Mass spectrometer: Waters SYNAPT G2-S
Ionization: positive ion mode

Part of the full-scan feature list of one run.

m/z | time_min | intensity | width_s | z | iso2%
178.1324 | 18.76 | 5.0e2 | 36 | - | -
816.6450 | 18.76 | 4.7e2 | 91 | - | -
162.0911 | 18.82 | 6.4e2 | 159 | - | -
224.1645 | 18.82 | 6.0e2 | 97 | - | -
358.0650 | 18.82 | 5.9e2 | 44 | - | -
170.1651 | 18.82 | 5.5e2 | 77 | - | -
401.2363 | 18.82 | 5.2e2 | 54 | - | -
746.5658 | 18.82 | 2.9e2 | 33 | - | -
711.2046 | 18.90 | 6.9e2 | 281 | - | -
318.2786 | 18.90 | 5.2e2 | 20 | - | -
376.3576 | 18.90 | 4.9e2 | 40 | - | -
834.7532 | 18.90 | 4.8e2 | 29 | - | -
551.5040 | 18.90 | 4.8e2 | 77 | - | -
165.1380 | 18.90 | 4.5e2 | 131 | - | -
651.1444 | 18.90 | 3.5e2 | 25 | - | -
385.3768 | 18.90 | 3.3e2 | 22 | - | -
831.6797 | 18.96 | 6.2e2 | 29 | - | -
312.3614 | 18.96 | 5.8e2 | 57 | - | -
349.3273 | 18.96 | 4.3e2 | 65 | - | -
680.4779 | 19.04 | 6.4e2 | 37 | - | -
424.3607 | 19.04 | 6.3e2 | 163 | - | -
388.2517 | 19.04 | 6.0e2 | 248 | - | -
149.0824 | 19.04 | 5.3e2 | 147 | - | -
299.1607 | 19.04 | 4.6e2 | 37 | - | -
728.5890 | 19.04 | 4.3e2 | 62 | - | -
167.1186 | 19.04 | 4.3e2 | 49 | - | -
814.6345 | 19.04 | 3.3e2 | 33 | - | -
786.5968 | 19.10 | 6.9e2 | 82 | - | -
836.7528 | 19.10 | 6.1e2 | 62 | - | -
271.1516 | 19.10 | 5.5e2 | 69 | - | -
584.4701 | 19.10 | 5.0e2 | 49 | - | -
282.2046 | 19.10 | 5.0e2 | 64 | - | -
170.1291 | 19.10 | 4.3e2 | 54 | - | -
668.6175 | 19.10 | 4.3e2 | 29 | - | -
516.5372 | 19.10 | 3.9e2 | 40 | - | -
570.4532 | 19.10 | 3.6e2 | 61 | - | -
730.5650 | 19.10 | 3.5e2 | 29 | - | -
379.1908 | 19.10 | 3.0e2 | 29 | - | -
341.3512 | 19.16 | 7.2e2 | 291 | - | -
415.2511 | 19.16 | 6.7e2 | 148 | - | -
237.1597 | 19.16 | 6.6e2 | 167 | - | -
836.7686 | 19.16 | 6.4e2 | 45 | - | -
296.2937 | 19.16 | 6.1e2 | 351 | - | -
270.3145 | 19.16 | 6.0e2 | 82 | - | -
262.1805 | 19.16 | 5.7e2 | 94 | - | -
658.5059 | 19.16 | 5.1e2 | 64 | - | -
355.2177 | 19.16 | 5.0e2 | 176 | - | -
832.6949 | 19.16 | 4.8e2 | 37 | - | -
381.2497 | 19.16 | 4.7e2 | 123 | - | -
253.1893 | 19.16 | 4.4e2 | 40 | - | -
614.4794 | 19.16 | 4.4e2 | 151 | - | -
210.1740 | 19.16 | 4.3e2 | 81 | - | -
457.3015 | 19.16 | 3.5e2 | 37 | - | -
520.3301 | 19.24 | 7.0e2 | 191 | - | -
202.1800 | 19.24 | 6.6e2 | 45 | - | -
241.2723 | 19.24 | 5.9e2 | 114 | - | -
236.1642 | 19.24 | 5.1e2 | 70 | - | -
320.2931 | 19.24 | 4.5e2 | 69 | - | -
696.6470 | 19.24 | 4.4e2 | 29 | - | -
167.0338 | 19.24 | 4.3e2 | 29 | - | -
377.3229 | 19.24 | 4.0e2 | 20 | - | -
717.3623 | 19.24 | 3.5e2 | 36 | - | -
311.2031 | 19.30 | 6.6e2 | 123 | - | -
788.6028 | 19.30 | 6.1e2 | 139 | - | -
349.1834 | 19.30 | 6.0e2 | 40 | - | -
264.1946 | 19.30 | 5.4e2 | 94 | - | -
259.1522 | 19.30 | 5.1e2 | 32 | - | -
227.1991 | 19.30 | 4.4e2 | 37 | - | -
632.1096 | 19.30 | 4.4e2 | 49 | - | -
127.1118 | 19.30 | 4.3e2 | 37 | - | -
207.1493 | 19.30 | 3.9e2 | 29 | - | -
250.1920 | 19.30 | 3.9e2 | 29 | - | -
155.1544 | 19.30 | 3.3e2 | 20 | - | -
768.7019 | 19.38 | 6.8e2 | 37 | - | -
101.0598 | 19.38 | 4.6e2 | 208 | - | -
313.3189 | 19.43 | 5.3e2 | 97 | - | -
319.2833 | 19.43 | 4.6e2 | 49 | - | -
792.6645 | 19.51 | 5.9e2 | 187 | - | -
811.7512 | 19.51 | 5.5e2 | 81 | - | -
783.1435 | 19.51 | 5.1e2 | 40 | - | -
633.1098 | 19.51 | 4.8e2 | 49 | - | -
603.5309 | 19.51 | 4.6e2 | 32 | - | -
427.3875 | 19.51 | 4.4e2 | 110 | - | -
781.7013 | 19.51 | 3.7e2 | 32 | - | -
371.0969 | 19.57 | 5.5e2 | 32 | - | -
441.3189 | 19.57 | 5.3e2 | 89 | - | -
297.2156 | 19.57 | 4.9e2 | 36 | - | -
325.2102 | 19.57 | 4.8e2 | 77 | - | -
137.1072 | 19.57 | 4.1e2 | 65 | - | -
308.0239 | 19.57 | 3.5e2 | 32 | - | -
504.1024 | 19.63 | 6.1e2 | 89 | - | -
825.7723 | 19.63 | 5.8e2 | 97 | - | -
740.4595 | 19.63 | 4.6e2 | 74 | - | -
611.3604 | 19.63 | 4.1e2 | 45 | - | -
265.0183 | 19.63 | 3.8e2 | 29 | - | -
732.5424 | 19.63 | 3.8e2 | 81 | - | -
784.4841 | 19.71 | 5.8e2 | 45 | - | -
681.4845 | 19.71 | 4.9e2 | 129 | - | -
224.0606 | 19.71 | 4.6e2 | 37 | - | -
235.1798 | 19.71 | 4.4e2 | 21 | - | -
198.1846 | 19.71 | 3.6e2 | 54 | - | -
837.7683 | 19.77 | 6.4e2 | 89 | - | -
188.1278 | 19.77 | 5.8e2 | 49 | - | -
804.2263 | 19.77 | 5.4e2 | 28 | - | -
320.7159 | 19.77 | 4.8e2 | 72 | - | -
125.0595 | 19.77 | 4.0e2 | 20 | - | -
389.2491 | 19.77 | 3.0e2 | 69 | - | -
432.2778 | 19.85 | 6.4e2 | 135 | - | -
644.4835 | 19.85 | 5.2e2 | 17 | - | -
277.1898 | 19.85 | 4.6e2 | 146 | - | -
358.0664 | 19.85 | 4.4e2 | 32 | - | -
766.6852 | 19.85 | 4.4e2 | 29 | - | -
253.1436 | 19.85 | 3.7e2 | 57 | - | -
231.1210 | 19.85 | 3.4e2 | 33 | - | -
389.3939 | 19.85 | 2.8e2 | 32 | - | -
218.1086 | 19.91 | 6.4e2 | 74 | - | -
665.4187 | 19.91 | 5.5e2 | 174 | - | -
315.1774 | 19.91 | 4.9e2 | 69 | - | -
680.4767 | 19.91 | 4.7e2 | 37 | - | -
716.5464 | 19.91 | 4.6e2 | 57 | - | -
668.6147 | 19.91 | 3.9e2 | 25 | - | -
224.1279 | 19.99 | 6.6e2 | 62 | - | -
836.7580 | 19.99 | 6.4e2 | 69 | - | -
496.4173 | 19.99 | 5.7e2 | 65 | - | -
379.1921 | 19.99 | 5.2e2 | 32 | - | -
246.1240 | 19.99 | 4.0e2 | 32 | - | -
509.3594 | 19.99 | 3.7e2 | 20 | - | -
709.4417 | 20.05 | 6.1e2 | 33 | - | -
391.3402 | 20.05 | 5.1e2 | 159 | - | -
318.2790 | 20.05 | 4.9e2 | 74 | - | -
298.3459 | 20.05 | 3.8e2 | 62 | - | -
401.2659 | 20.05 | 3.6e2 | 37 | - | -
187.1257 | 20.05 | 3.1e2 | 28 | - | -
202.1793 | 20.05 | 3.1e2 | 37 | - | -
605.3864 | 20.05 | 2.9e2 | 32 | - | -
824.7703 | 20.11 | 6.9e2 | 40 | - | -
280.1896 | 20.11 | 6.3e2 | 167 | - | -
497.2276 | 20.11 | 6.3e2 | 40 | - | -
459.2795 | 20.11 | 4.9e2 | 40 | - | -
584.4676 | 20.11 | 4.6e2 | 45 | - | -
816.6375 | 20.11 | 4.6e2 | 37 | - | -
369.4267 | 20.19 | 6.7e2 | 151 | - | -
516.5391 | 20.19 | 4.5e2 | 122 | - | -
590.4228 | 20.19 | 3.8e2 | 72 | - | -
621.3945 | 20.25 | 6.8e2 | 105 | - | -
723.4963 | 20.25 | 5.8e2 | 49 | - | -
227.2005 | 20.25 | 5.5e2 | 174 | - | -
268.9777 | 20.25 | 5.5e2 | 114 | - | -
729.2263 | 20.25 | 5.3e2 | 69 | - | -
808.7367 | 20.25 | 4.7e2 | 52 | - | -
754.2366 | 20.25 | 4.2e2 | 134 | - | -
644.4505 | 20.25 | 3.7e2 | 32 | - | -
831.6776 | 20.25 | 3.1e2 | 25 | - | -
523.4688 | 20.25 | 2.9e2 | 28 | - | -
252.1698 | 20.33 | 5.5e2 | 146 | - | -
402.4081 | 20.33 | 4.4e2 | 57 | - | -
135.0805 | 20.33 | 4.4e2 | 20 | - | -
343.2936 | 20.38 | 5.6e2 | 233 | - | -
717.3640 | 20.38 | 5.2e2 | 117 | - | -
299.1611 | 20.38 | 5.2e2 | 89 | - | -
393.2084 | 20.38 | 3.8e2 | 37 | - | -
807.7225 | 20.38 | 3.8e2 | 78 | - | -
477.2946 | 20.38 | 3.7e2 | 40 | - | -
693.4538 | 20.38 | 3.6e2 | 32 | - | -
149.0450 | 20.38 | 3.2e2 | 33 | - | -
517.3508 | 20.46 | 4.8e2 | 28 | - | -
673.3308 | 20.46 | 4.2e2 | 49 | - | -
297.2193 | 20.46 | 3.1e2 | 28 | - | -
673.3385 | 20.52 | 5.2e2 | 40 | - | -
795.7221 | 20.52 | 4.6e2 | 64 | - | -
546.4007 | 20.52 | 4.2e2 | 57 | - | -
268.2596 | 20.52 | 3.9e2 | 45 | - | -
235.1794 | 20.52 | 3.7e2 | 28 | - | -
297.0428 | 20.52 | 3.6e2 | 17 | - | -
149.0960 | 20.52 | 3.3e2 | 32 | - | -
357.2389 | 20.52 | 3.3e2 | 25 | - | -
399.2447 | 20.58 | 6.0e2 | 24 | - | -
633.1096 | 20.58 | 4.3e2 | 45 | - | -
729.2160 | 20.66 | 6.6e2 | 32 | - | -
523.2997 | 20.66 | 5.1e2 | 60 | - | -
504.1077 | 20.66 | 4.9e2 | 57 | - | -
427.3860 | 20.66 | 4.5e2 | 109 | - | -
751.5648 | 20.66 | 3.4e2 | 28 | - | -
629.3096 | 20.72 | 6.2e2 | 82 | - | -
266.1954 | 20.72 | 4.0e2 | 28 | - | -
175.1462 | 20.72 | 3.8e2 | 45 | - | -
628.4947 | 20.72 | 3.1e2 | 25 | - | -
405.2236 | 20.72 | 2.9e2 | 35 | - | -
631.1135 | 20.80 | 5.4e2 | 32 | - | -
614.1665 | 20.80 | 5.1e2 | 17 | - | -
457.3017 | 20.80 | 4.5e2 | 69 | - | -
658.5030 | 20.80 | 4.1e2 | 28 | - | -
635.4123 | 20.80 | 3.6e2 | 32 | - | -
167.0341 | 20.80 | 3.1e2 | 37 | - | -
805.2365 | 20.86 | 6.4e2 | 122 | - | -
753.2306 | 20.86 | 5.5e2 | 163 | - | -
184.1695 | 20.86 | 4.8e2 | 37 | - | -
526.4293 | 20.86 | 3.8e2 | 60 | - | -
207.1487 | 20.86 | 3.5e2 | 57 | - | -
787.5961 | 20.86 | 3.0e2 | 32 | - | -
355.2848 | 20.86 | 2.9e2 | 32 | - | -
805.4108 | 20.86 | 2.8e2 | 45 | - | -
246.1255 | 20.94 | 6.3e2 | 15 | - | -
315.1794 | 20.94 | 5.2e2 | 32 | - | -
591.3801 | 20.94 | 4.0e2 | 25 | - | -
603.5298 | 20.94 | 3.1e2 | 37 | - | -
477.2998 | 21.00 | 3.7e2 | 28 | - | -
423.2190 | 21.00 | 3.4e2 | 57 | - | -
423.2399 | 21.00 | 3.3e2 | 24 | - | -
611.3573 | 21.05 | 4.1e2 | 42 | - | -
349.3274 | 21.05 | 3.7e2 | 44 | - | -
688.5200 | 21.05 | 3.6e2 | 25 | - | -
750.5527 | 21.05 | 3.5e2 | 37 | - | -
137.1075 | 21.05 | 2.8e2 | 44 | - | -
191.1055 | 21.05 | 2.5e2 | 33 | - | -
808.7325 | 21.13 | 6.3e2 | 42 | 1 | -
635.4037 | 21.13 | 3.4e2 | 45 | - | -
760.5660 | 21.13 | 3.4e2 | 28 | - | -
228.0994 | 21.13 | 3.4e2 | 28 | - | -
184.1809 | 21.13 | 3.2e2 | 33 | - | -
264.1944 | 21.13 | 3.1e2 | 28 | - | -
374.3403 | 21.19 | 6.3e2 | 208 | - | -
482.4025 | 21.19 | 5.9e2 | 40 | - | -
476.3034 | 21.19 | 5.5e2 | 135 | - | -
372.0645 | 21.19 | 4.6e2 | 60 | - | -
672.5241 | 21.19 | 4.1e2 | 65 | - | -
125.0815 | 21.19 | 2.6e2 | 32 | - | -
689.2044 | 21.27 | 5.4e2 | 25 | - | -
343.0147 | 21.27 | 5.3e2 | 37 | - | -
831.6774 | 21.27 | 4.9e2 | 45 | - | -
207.1854 | 21.27 | 4.8e2 | 150 | - | -
837.7607 | 21.27 | 4.6e2 | 236 | - | -
835.7420 | 21.27 | 4.6e2 | 65 | - | -
523.5969 | 21.27 | 4.4e2 | 35 | - | -
166.1084 | 21.27 | 4.3e2 | 78 | - | -
803.6468 | 21.27 | 3.4e2 | 28 | - | -
784.4803 | 21.27 | 3.4e2 | 74 | - | -
783.7206 | 21.27 | 3.0e2 | 49 | - | -
701.4041 | 21.33 | 5.2e2 | 131 | - | -
164.1073 | 21.33 | 4.9e2 | 49 | - | -
380.2903 | 21.33 | 4.8e2 | 24 | - | -
628.4962 | 21.33 | 4.2e2 | 20 | - | -
311.2670 | 21.33 | 3.8e2 | 107 | - | -
223.1817 | 21.33 | 3.8e2 | 40 | - | -
685.4346 | 21.33 | 3.8e2 | 57 | - | -
649.4261 | 21.33 | 3.5e2 | 45 | - | -
323.1271 | 21.33 | 3.2e2 | 65 | - | -
629.3138 | 21.41 | 5.7e2 | 49 | - | -
283.0483 | 21.41 | 5.5e2 | 53 | - | -
836.7540 | 21.41 | 5.1e2 | 49 | - | -
509.3560 | 21.41 | 5.0e2 | 28 | - | -
409.2723 | 21.41 | 4.4e2 | 25 | - | -
315.1748 | 21.41 | 4.2e2 | 32 | - | -
224.1757 | 21.41 | 4.0e2 | 33 | - | -
607.3869 | 21.41 | 3.7e2 | 25 | - | -
436.3545 | 21.41 | 3.5e2 | 37 | - | -
129.0552 | 21.41 | 2.9e2 | 74 | - | -
119.0878 | 21.47 | 5.9e2 | 81 | - | -
824.7562 | 21.47 | 5.2e2 | 72 | - | -
460.4753 | 21.47 | 4.3e2 | 37 | - | -
279.2053 | 21.47 | 4.1e2 | 89 | - | -
215.1252 | 21.47 | 3.7e2 | 77 | - | -
658.5056 | 21.47 | 3.6e2 | 37 | - | -
176.1285 | 21.53 | 5.0e2 | 53 | - | -
282.2062 | 21.53 | 4.1e2 | 28 | - | -
325.2120 | 21.53 | 3.7e2 | 40 | - | -
236.2005 | 21.53 | 3.7e2 | 28 | - | -
504.1052 | 21.53 | 3.5e2 | 20 | - | -
268.2993 | 21.61 | 7.1e2 | 97 | - | -
198.9904 | 21.61 | 4.5e2 | 171 | - | -
379.1931 | 21.61 | 4.4e2 | 42 | - | -
389.3937 | 21.61 | 4.4e2 | 69 | - | -
389.1914 | 21.61 | 4.3e2 | 40 | - | -
441.3210 | 21.61 | 3.9e2 | 49 | - | -
527.2435 | 21.67 | 6.4e2 | 94 | - | -
401.2646 | 21.67 | 5.9e2 | 114 | - | -
324.3248 | 21.67 | 5.6e2 | 175 | - | -
694.1788 | 21.67 | 5.3e2 | 106 | - | -
817.6623 | 21.67 | 4.1e2 | 28 | - | -
696.4303 | 21.67 | 3.8e2 | 62 | - | -
711.2001 | 21.67 | 3.7e2 | 49 | - | -
753.4662 | 21.67 | 3.6e2 | 45 | - | -
319.1144 | 21.67 | 3.4e2 | 50 | - | -
266.1964 | 21.67 | 3.0e2 | 37 | - | -
234.1836 | 21.75 | 6.1e2 | 72 | - | -
788.6057 | 21.75 | 5.2e2 | 89 | - | -
652.4103 | 21.75 | 4.8e2 | 37 | - | -
526.4249 | 21.75 | 4.8e2 | 49 | - | -
605.3961 | 21.75 | 4.3e2 | 49 | - | -
320.2926 | 21.75 | 3.8e2 | 24 | - | -
794.7177 | 21.81 | 5.5e2 | 179 | - | -
787.5984 | 21.81 | 5.0e2 | 24 | - | -
435.3650 | 21.81 | 4.7e2 | 49 | - | -
551.4993 | 21.81 | 4.1e2 | 90 | - | -
224.1634 | 21.81 | 4.0e2 | 77 | - | -
329.2079 | 21.81 | 3.6e2 | 45 | - | -
424.3611 | 21.89 | 6.2e2 | 42 | - | -
838.2347 | 21.89 | 6.1e2 | 85 | - | -
312.3607 | 21.89 | 5.8e2 | 162 | - | -
845.6889 | 21.89 | 5.1e2 | 102 | - | -
690.1910 | 21.89 | 4.8e2 | 49 | - | -
808.7328 | 21.89 | 4.6e2 | 45 | - | -
669.2031 | 21.89 | 4.1e2 | 49 | - | -
512.4167 | 21.89 | 4.0e2 | 28 | - | -
223.0631 | 21.89 | 3.8e2 | 176 | - | -
393.2069 | 21.89 | 3.7e2 | 36 | - | -
454.2115 | 21.89 | 3.6e2 | 33 | - | -
328.2081 | 21.95 | 7.2e2 | 33 | - | -
483.2172 | 21.95 | 5.3e2 | 171 | - | -
673.3355 | 21.95 | 4.5e2 | 82 | - | -
226.1436 | 21.95 | 4.5e2 | 89 | - | -
503.3322 | 21.95 | 3.9e2 | 20 | - | -
445.2254 | 21.95 | 3.7e2 | 52 | - | -
262.1806 | 21.95 | 3.4e2 | 40 | - | -
349.3274 | 21.95 | 3.2e2 | 24 | - | -
340.3926 | 21.95 | 3.2e2 | 45 | - | -
413.2647 | 22.00 | 6.6e2 | 70 | - | -
445.2884 | 22.00 | 6.3e2 | 122 | - | -
797.7395 | 22.00 | 4.9e2 | 81 | - | -
305.1850 | 22.00 | 3.8e2 | 49 | - | -
118.0651 | 22.08 | 6.4e2 | 236 | - | -
723.5139 | 22.08 | 6.3e2 | 29 | - | -
362.3668 | 22.08 | 6.2e2 | 94 | - | -
664.4647 | 22.08 | 5.9e2 | 25 | - | -
101.0080 | 22.08 | 4.2e2 | 93 | - | -
331.1502 | 22.08 | 4.2e2 | 126 | - | -
729.2211 | 22.08 | 4.0e2 | 61 | - | -
614.4789 | 22.08 | 4.0e2 | 33 | - | -
264.1935 | 22.08 | 4.0e2 | 42 | - | -
274.1696 | 22.14 | 5.0e2 | 106 | - | -
237.0793 | 22.14 | 4.7e2 | 122 | - | -
389.2491 | 22.14 | 4.5e2 | 134 | - | -
672.5228 | 22.14 | 4.2e2 | 65 | - | -
154.1220 | 22.14 | 3.5e2 | 49 | - | -
750.5472 | 22.14 | 3.3e2 | 25 | - | -
297.0451 | 22.22 | 6.2e2 | 196 | - | -
271.1511 | 22.22 | 6.0e2 | 176 | - | -
373.2185 | 22.22 | 5.0e2 | 77 | - | -
815.6357 | 22.22 | 4.6e2 | 54 | - | -
836.7650 | 22.22 | 4.3e2 | 74 | - | -
764.2123 | 22.28 | 7.2e2 | 52 | - | -
417.0349 | 22.28 | 6.2e2 | 45 | - | -
365.1338 | 22.28 | 5.5e2 | 90 | - | -
311.2025 | 22.28 | 5.4e2 | 85 | - | -
415.2511 | 22.28 | 4.7e2 | 114 | - | -
805.4159 | 22.28 | 4.7e2 | 37 | - | -
591.3813 | 22.28 | 4.3e2 | 69 | - | -
318.2777 | 22.28 | 4.0e2 | 74 | - | -
391.3404 | 22.28 | 3.8e2 | 36 | - | -
367.1563 | 22.28 | 3.5e2 | 25 | - | -
158.1898 | 22.28 | 3.2e2 | 32 | - | -
768.6953 | 22.28 | 2.8e2 | 33 | - | -
292.1901 | 22.36 | 5.4e2 | 142 | - | -
376.3551 | 22.36 | 5.4e2 | 114 | - | -
335.1658 | 22.36 | 5.3e2 | 97 | - | -
792.6891 | 22.36 | 4.1e2 | 29 | - | -
485.2980 | 22.36 | 3.4e2 | 40 | - | -
709.1272 | 22.42 | 7.0e2 | 15 | - | -
261.1942 | 22.42 | 6.0e2 | 90 | - | -
413.2678 | 22.42 | 5.7e2 | 32 | - | -
552.6306 | 22.42 | 4.7e2 | 149 | - | -
504.1085 | 22.42 | 4.2e2 | 74 | - | -
135.1187 | 22.42 | 4.2e2 | 33 | - | -
679.4320 | 22.42 | 3.8e2 | 32 | - | -
632.1079 | 22.42 | 3.3e2 | 29 | - | -
701.3973 | 22.56 | 7.0e2 | 69 | 1 | -
347.3169 | 22.56 | 3.3e2 | 20 | - | -
623.6190 | 22.56 | 2.6e2 | 24 | - | -
162.0909 | 22.62 | 4.1e2 | 20 | - | -
250.1908 | 22.62 | 4.1e2 | 94 | - | -
320.2911 | 22.62 | 3.7e2 | 29 | - | -
561.3717 | 22.70 | 6.8e2 | 90 | - | -
323.1302 | 22.70 | 5.4e2 | 45 | - | -
780.7071 | 22.70 | 4.0e2 | 32 | - | -
385.2906 | 22.70 | 3.7e2 | 40 | - | -
546.3958 | 22.70 | 3.7e2 | 106 | - | -
119.0879 | 22.76 | 6.4e2 | 29 | - | -
291.9931 | 22.76 | 4.8e2 | 57 | - | -
102.9680 | 22.76 | 4.5e2 | 50 | - | -
234.0806 | 22.76 | 4.5e2 | 94 | - | -
503.3299 | 22.76 | 4.2e2 | 49 | - | -
149.0443 | 22.76 | 4.1e2 | 119 | - | -
787.5924 | 22.76 | 4.0e2 | 25 | - | -
431.0840 | 22.76 | 4.0e2 | 143 | - | -
166.1084 | 22.76 | 3.9e2 | 52 | - | -
828.2615 | 22.76 | 3.8e2 | 32 | - | -
476.3100 | 22.76 | 3.8e2 | 37 | - | -
821.7334 | 22.76 | 3.7e2 | 29 | - | -
207.1484 | 22.76 | 3.3e2 | 49 | - | -
732.1361 | 22.76 | 3.0e2 | 42 | - | -
761.3865 | 22.84 | 6.6e2 | 156 | - | -
849.7607 | 22.84 | 6.3e2 | 94 | - | -
784.1412 | 22.84 | 5.7e2 | 94 | - | -
815.6468 | 22.84 | 5.5e2 | 72 | - | -
240.9858 | 22.84 | 5.5e2 | 44 | - | -
817.6558 | 22.84 | 4.6e2 | 82 | - | -
526.4263 | 22.84 | 3.9e2 | 40 | - | -
296.2925 | 22.84 | 3.6e2 | 52 | - | -
103.9557 | 22.84 | 3.5e2 | 37 | - | -
681.4787 | 22.84 | 3.2e2 | 49 | - | -
